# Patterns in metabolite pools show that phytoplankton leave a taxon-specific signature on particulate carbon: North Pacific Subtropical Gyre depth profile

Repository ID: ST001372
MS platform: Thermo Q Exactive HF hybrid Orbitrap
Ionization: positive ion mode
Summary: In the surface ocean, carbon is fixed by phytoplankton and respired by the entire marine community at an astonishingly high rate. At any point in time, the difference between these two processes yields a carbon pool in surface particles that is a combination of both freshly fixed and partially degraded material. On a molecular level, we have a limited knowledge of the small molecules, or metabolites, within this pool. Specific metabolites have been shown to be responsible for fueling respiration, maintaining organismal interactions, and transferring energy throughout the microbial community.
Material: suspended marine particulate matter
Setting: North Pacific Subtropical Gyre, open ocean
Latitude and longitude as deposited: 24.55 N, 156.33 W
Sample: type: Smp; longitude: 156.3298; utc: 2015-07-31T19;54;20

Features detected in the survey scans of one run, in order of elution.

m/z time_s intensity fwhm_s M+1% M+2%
301.102 297 7.4e4 5 - -
111.021 297 3.2e5 7 - -
417.176 297 4.1e4 7 - -
151.092 299 6.4e5 4 10 -
150.085 299 1.5e5 7 - -
313.155 299 1.0e5 3 23 -
123.097 299 7.2e4 5 - -
183.989 299 4.5e4 7 - -
111.045 300 5.3e5 1 - -
129.055 300 4.4e5 2 - -
115.039 300 3.7e5 2 - -
99.045 300 3.4e5 1 - -
141.047 300 2.9e5 1 - -
113.024 300 1.8e5 1 - -
109.029 300 1.8e5 1 - -
126.055 300 1.6e5 2 - -
401.179 300 1.1e5 3 20 -
96.045 300 1.1e5 1 - -
110.061 300 1.1e5 1 - -
98.061 300 8.6e4 1 - -
396.224 300 7.7e4 3 - -
231.116 300 7.5e4 1 - -
424.255 300 5.9e4 3 - -
361.186 300 5.8e4 3 - -
137.065 300 5.4e4 1 - -
177.055 300 8.1e4 4 - -
260.165 300 4.0e4 3 - -
324.202 300 7.2e4 4 - -
298.615 300 4.3e4 2 - -
537.253 301 3.4e5 3 20 -
515.271 301 2.1e5 3 25 -
560.329 301 1.6e5 3 26 -
391.227 301 6.4e4 2 40 -
368.161 301 4.0e4 2 - -
129.055 302 3.5e5 1 - -
109.029 302 2.9e5 1 - -
141.047 302 2.9e5 1 - -
123.056 302 2.8e5 1 - -
113.024 302 2.2e5 1 - -
99.045 302 2.0e5 1 - -
115.039 302 1.8e5 1 - -
126.055 302 1.7e5 2 - -
110.061 302 1.6e5 1 - -
145.050 302 1.4e5 2 - -
96.045 302 1.4e5 1 - -
124.040 302 1.0e5 1 - -
112.040 302 5.4e4 5 - -
428.250 302 4.3e4 2 - -
382.208 303 4.0e4 2 - -
175.573 304 3.9e4 5 - -
155.060 305 5.2e4 4 - -
376.197 305 5.5e4 3 - -
284.058 305 4.1e4 4 - -
489.936 305 6.5e4 3 80 -
506.261 305 6.1e4 6 26 -
478.229 305 5.8e4 10 - -
111.021 306 3.0e5 2 - -
443.192 306 7.0e4 11 33 -
461.203 306 5.7e4 6 - -
245.139 307 2.3e5 3 12 -
195.082 307 1.1e5 4 12 -
285.131 307 7.4e4 3 - -
308.207 307 4.9e4 3 - -
227.128 307 8.8e4 3 - -
111.021 308 2.9e5 4 - -
332.171 308 1.0e5 3 16 -
127.039 308 4.6e5 2 - -
227.983 308 1.1e5 484 - -
188.564 309 1.3e5 173 - -
480.601 309 1.2e5 3 77 -
371.132 310 1.3e5 3 16 -
505.226 310 1.0e5 3 - -
366.176 310 8.0e4 3 - -
500.271 310 5.1e4 3 - -
394.208 311 4.5e4 4 - -
318.182 311 4.2e4 3 - -
127.039 311 4.0e5 2 - -
109.029 311 6.9e4 1 - -
115.039 311 6.0e4 1 - -
141.047 312 1.0e5 4 - -
192.062 312 7.6e4 35 - -
183.989 312 4.9e4 14 - -
118.069 312 5.4e4 9 - -
215.090 313 1.1e5 74 - -
111.021 313 3.4e5 5 - -
505.226 314 8.1e4 3 25 -
276.984 316 5.0e4 3 - -
216.096 316 6.3e4 29 - -
365.134 316 5.2e4 3 - -
111.021 317 3.1e5 2 - -
127.039 317 3.9e5 2 - -
184.133 317 4.9e4 3 - -
111.021 318 3.1e5 4 - -
464.250 319 1.2e5 8 24 -
535.240 319 9.0e4 9 29 -
656.350 319 5.8e4 2 62 -
441.174 319 5.3e4 9 - -
401.181 319 1.6e5 8 19 -
480.281 319 8.0e4 8 23 -
436.218 319 6.2e4 8 - -
472.276 319 5.2e4 2 - -
417.213 319 4.7e4 9 - -
598.308 320 4.3e4 9 - -
150.085 320 1.8e5 5 - -
233.079 320 1.5e5 3 - -
211.097 320 5.2e4 3 - -
149.060 321 1.4e5 4 8 -
123.046 321 4.4e4 29 - -
163.112 321 4.1e4 72 - -
111.044 322 4.2e5 1 - -
123.056 322 2.2e5 1 - -
113.024 322 1.8e5 1 - -
109.029 322 1.6e5 2 - -
99.045 322 1.5e5 1 - -
151.092 322 1.4e5 5 13 -
115.039 322 1.4e5 1 - -
126.055 322 1.1e5 2 - -
96.045 322 9.1e4 1 - -
110.061 322 8.6e4 1 - -
111.021 322 2.9e5 1 - -
404.229 322 4.4e4 3 - -
111.044 323 1.7e5 1 - -
99.045 323 1.0e5 1 - -
115.039 323 9.4e4 1 - -
111.021 324 3.1e5 3 - -
183.989 324 3.9e4 7 - -
141.047 326 2.3e5 2 - -
111.044 326 1.9e5 2 - -
115.039 326 1.9e5 2 - -
129.055 326 1.5e5 2 - -
109.029 326 1.4e5 2 - -
145.050 326 1.1e5 2 - -
99.045 326 9.6e4 2 - -
126.055 326 8.0e4 2 - -
589.281 326 5.9e4 2 61 -
374.192 326 4.2e4 3 61 -
95.044 326 1.2e5 39 - -
281.175 326 6.3e4 3 - -
274.202 326 5.8e4 4 - -
182.033 327 5.0e4 29 - -
146.060 327 4.7e4 4 - -
165.068 328 7.4e4 35 - -
567.752 328 5.5e4 2 57 -
123.046 328 4.5e4 8 - -
95.050 329 5.6e5 2 - -
136.022 329 1.7e5 24 - -
473.200 329 6.2e4 4 22 -
468.245 329 4.5e4 3 - -
111.044 329 5.1e5 1 - -
129.055 329 3.4e5 3 - -
141.047 329 3.1e5 1 - -
99.045 329 2.9e5 1 - -
115.039 329 2.2e5 2 - -
110.061 329 1.8e5 1 - -
126.055 329 1.7e5 1 - -
96.045 329 1.5e5 1 - -
130.087 329 1.5e5 1 - -
109.029 329 1.3e5 1 - -
145.050 329 1.0e5 2 - -
98.061 329 8.4e4 1 - -
112.076 329 6.3e4 2 - -
231.116 329 6.3e4 1 - -
186.076 329 4.2e4 2 - -
111.021 330 3.3e5 5 - -
406.244 330 8.0e4 3 - -
216.096 330 6.6e4 21 - -
663.868 331 8.6e4 3 59 -
343.176 331 4.8e4 3 - -
552.303 331 1.1e5 9 32 -
529.227 331 4.9e4 9 - -
489.234 331 1.1e5 9 - -
524.271 331 7.1e4 9 26 -
94.546 332 1.2e5 4 - -
94.547 332 7.0e4 4 - -
111.021 332 4.7e5 2 - -
507.245 332 4.8e4 8 - -
183.989 333 5.7e4 10 - -
153.033 333 5.5e4 29 - -
113.060 333 4.0e5 1 - -
126.055 333 2.8e5 1 - -
110.061 333 1.8e5 1 - -
113.024 333 1.7e5 1 - -
123.056 333 1.7e5 1 - -
96.045 333 1.3e5 1 - -
125.060 333 1.1e5 1 - -
101.060 333 9.5e4 1 - -
143.070 333 7.2e4 2 - -
155.070 333 6.2e4 1 - -
142.050 333 5.8e4 3 - -
128.071 333 5.7e4 1 - -
177.055 333 5.7e4 2 - -
114.055 333 5.6e4 1 - -
153.055 333 4.2e4 2 - -
540.303 334 1.2e5 7 30 -
477.234 334 7.7e4 8 27 -
517.227 334 5.2e4 8 - -
406.244 334 6.5e4 5 - -
521.807 335 6.6e4 3 55 -
339.158 335 6.8e4 3 31 -
127.039 336 5.8e5 3 - -
129.055 336 8.4e4 3 - -
99.045 336 7.8e4 3 - -
115.039 336 7.6e4 2 - -
231.116 336 7.1e4 2 - -
111.044 336 8.7e4 3 - -
296.141 336 7.3e4 3 - -
118.069 336 5.0e4 15 - -
111.021 337 3.0e5 3 - -
415.158 337 1.6e5 3 19 -
410.203 337 1.0e5 3 20 -
656.350 337 8.0e4 3 65 -
604.319 337 4.4e4 3 - -
141.047 337 1.9e5 3 - -
342.192 337 7.5e4 3 - -
145.050 337 5.1e4 3 - -
438.234 337 4.9e4 2 - -
393.176 337 4.4e4 2 - -
156.991 337 1.5e5 8 - -
249.095 338 4.6e4 3 - -
243.088 339 7.8e4 3 - -
538.287 339 5.7e4 13 31 -
619.261 339 4.1e4 19 - -
453.344 340 1.1e5 2 25 -
549.255 340 5.1e4 9 - -
612.324 340 3.9e4 9 - -
338.218 340 6.1e4 3 - -
141.047 342 2.1e5 2 12 -
415.158 342 2.4e5 2 17 -
410.203 342 1.8e5 3 17 -
438.234 342 5.5e4 3 - -
393.176 342 5.4e4 2 - -
127.039 342 3.5e5 2 - -
591.266 342 7.0e4 18 45 -
126.055 342 5.3e4 3 - -
115.039 342 5.1e4 2 - -
137.065 342 4.6e4 3 - -
129.055 342 4.5e4 3 - -
168.066 342 4.1e4 2 - -
216.160 343 7.1e4 3 - -
183.989 343 4.0e4 5 - -
352.197 344 1.5e5 3 18 -
357.152 344 8.6e4 3 - -
286.202 345 1.2e5 4 17 -
400.187 345 6.4e4 2 - -
123.046 347 4.9e4 18 - -
487.219 348 7.6e4 3 28 -
478.265 348 6.0e4 8 29 -
127.039 349 4.9e5 1 - -
111.044 349 2.6e5 1 - -
141.047 349 1.8e5 1 13 -
240.150 349 1.3e5 3 21 -
494.297 349 9.1e4 10 24 -
109.029 349 6.6e4 1 - -
126.055 349 6.6e4 1 - -
115.039 349 5.7e4 2 - -
129.055 349 5.5e4 2 - -
415.197 349 5.0e4 8 - -
220.133 349 4.3e4 3 - -
479.179 349 1.6e5 2 21 -
449.901 350 4.1e4 2 92 -
431.228 350 3.9e4 10 - -
111.021 350 3.0e5 8 - -
189.055 350 1.1e5 4 22 -
492.281 351 6.3e4 8 35 -
416.228 351 7.7e4 4 23 -
156.991 352 1.6e5 10 - -
353.160 352 6.7e4 7 25 -
573.255 352 5.4e4 17 31 -
207.143 352 4.1e4 3 - -
123.046 352 5.1e4 7 - -
396.166 353 7.1e4 6 26 -
522.292 353 5.3e4 10 32 -
494.260 353 4.3e4 9 - -
384.192 354 5.7e4 3 - -
440.192 355 7.0e4 5 24 -
111.044 356 1.9e5 1 - -
442.259 356 1.2e5 3 29 -
113.024 356 7.1e4 2 - -
201.150 356 6.3e4 65 - -
183.989 356 5.2e4 9 - -
157.122 356 5.1e4 2 - -
141.047 356 1.3e5 2 - -
489.234 356 6.6e4 10 23 -
200.165 356 3.9e4 7 - -
362.254 356 5.0e4 3 - -
529.227 356 4.7e4 10 32 -
552.302 357 1.2e5 9 33 -
156.991 357 1.5e5 6 - -
185.558 357 7.8e4 3 22 -
453.344 357 5.8e4 3 - -
209.081 358 3.4e5 4 11 -
232.097 358 1.2e5 4 14 -
176.552 358 6.8e4 3 - -
322.165 358 4.8e4 3 - -
350.197 358 7.8e4 3 19 -
305.139 358 4.8e4 3 - -
111.021 358 3.0e5 4 - -
197.066 358 6.3e4 3 - -
519.242 359 3.8e5 3 25 -
497.260 359 2.4e5 3 28 -
542.318 359 1.3e5 3 24 -
295.154 359 4.5e4 3 - -
123.046 360 5.3e4 3 - -
538.287 360 5.9e4 7 28 -
127.039 361 3.4e5 1 - -
141.047 361 1.6e5 1 - -
220.133 361 5.0e4 3 - -
475.218 361 4.6e4 7 - -
394.171 361 4.1e4 2 48 -
216.096 362 6.4e4 14 - -
610.344 362 8.9e4 9 - -
111.044 363 6.1e5 1 - -
141.047 363 3.3e5 1 14 -
129.055 363 2.8e5 2 - -
110.060 363 2.4e5 1 - -
109.029 363 2.4e5 1 - -
113.060 363 1.9e5 1 - -
99.045 363 1.7e5 1 - -
126.055 363 1.7e5 1 - -
123.056 363 1.7e5 1 - -
96.045 363 1.6e5 1 - -
115.039 363 1.5e5 1 - -
113.024 363 1.2e5 1 - -
168.066 363 7.9e4 2 - -
98.061 363 7.1e4 1 - -
112.076 363 6.7e4 1 - -
145.050 363 6.6e4 1 - -
128.071 363 5.8e4 2 - -
140.071 363 4.2e4 1 - -
105.043 363 5.5e4 1 - -
216.095 363 5.4e4 8 - -
594.313 363 7.8e4 10 31 -
531.244 363 6.7e4 10 25 -
566.281 363 5.4e4 11 - -
571.237 363 4.6e4 14 - -
631.258 363 4.3e4 10 - -
547.276 363 4.0e4 9 - -
111.044 364 4.2e5 1 - -
99.045 364 1.4e5 1 - -
111.021 365 4.2e5 5 - -
126.006 365 6.5e4 1 - -
123.046 365 5.1e4 4 - -
608.329 365 5.9e4 10 33 -
549.255 365 4.9e4 10 28 -
545.260 365 4.7e4 9 - -
320.171 366 1.1e5 3 - -
325.126 366 8.4e4 3 - -
654.334 366 4.8e4 9 - -
156.991 366 1.6e5 9 - -
619.297 366 5.0e4 9 40 -
671.369 366 4.2e4 9 - -
682.366 366 5.0e4 10 42 -
637.308 366 4.2e4 9 - -
127.039 367 4.8e5 1 - -
668.350 368 4.5e4 10 38 -
670.366 369 1.4e5 9 - -
607.297 369 8.9e4 9 - -
647.290 369 6.5e4 10 33 -
625.308 369 6.5e4 8 - -
642.334 369 5.7e4 9 - -
288.217 370 1.4e5 3 16 -
605.281 370 4.2e4 10 - -
141.047 371 5.3e5 1 15 -
126.055 371 4.0e5 1 - -
113.060 371 3.8e5 1 - -
109.029 371 3.6e5 1 - -
110.061 371 3.0e5 1 - -
145.050 371 2.9e5 1 - -
168.066 371 2.8e5 2 - -
123.056 371 2.7e5 1 - -
113.024 371 2.6e5 1 - -
96.045 371 2.6e5 1 - -
130.087 371 2.3e5 1 - -
102.055 371 1.5e5 1 - -
218.157 371 1.2e5 59 13 -
98.061 371 1.2e5 1 - -
124.040 371 1.1e5 1 - -
128.071 371 1.1e5 1 - -
101.060 371 9.5e4 1 - -
140.071 371 9.0e4 3 - -
112.076 371 8.1e4 1 - -
114.055 371 8.1e4 1 - -
186.076 371 8.0e4 1 - -
143.070 371 7.7e4 1 - -
125.060 371 7.1e4 1 - -
118.087 371 6.9e4 1 - -
104.071 371 6.5e4 1 - -
231.117 371 5.9e4 1 - -
132.102 371 5.8e4 2 - -
144.066 371 5.7e4 1 - -
191.071 371 5.4e4 3 - -
138.055 371 5.2e4 1 - -
142.086 371 4.9e4 2 - -
155.070 371 4.8e4 1 - -
151.076 371 4.8e4 2 - -
100.040 371 4.5e4 2 - -
180.096 371 4.3e4 2 - -
123.046 371 5.7e4 4 - -
156.991 372 1.5e5 7 - -
216.095 372 6.0e4 19 - -
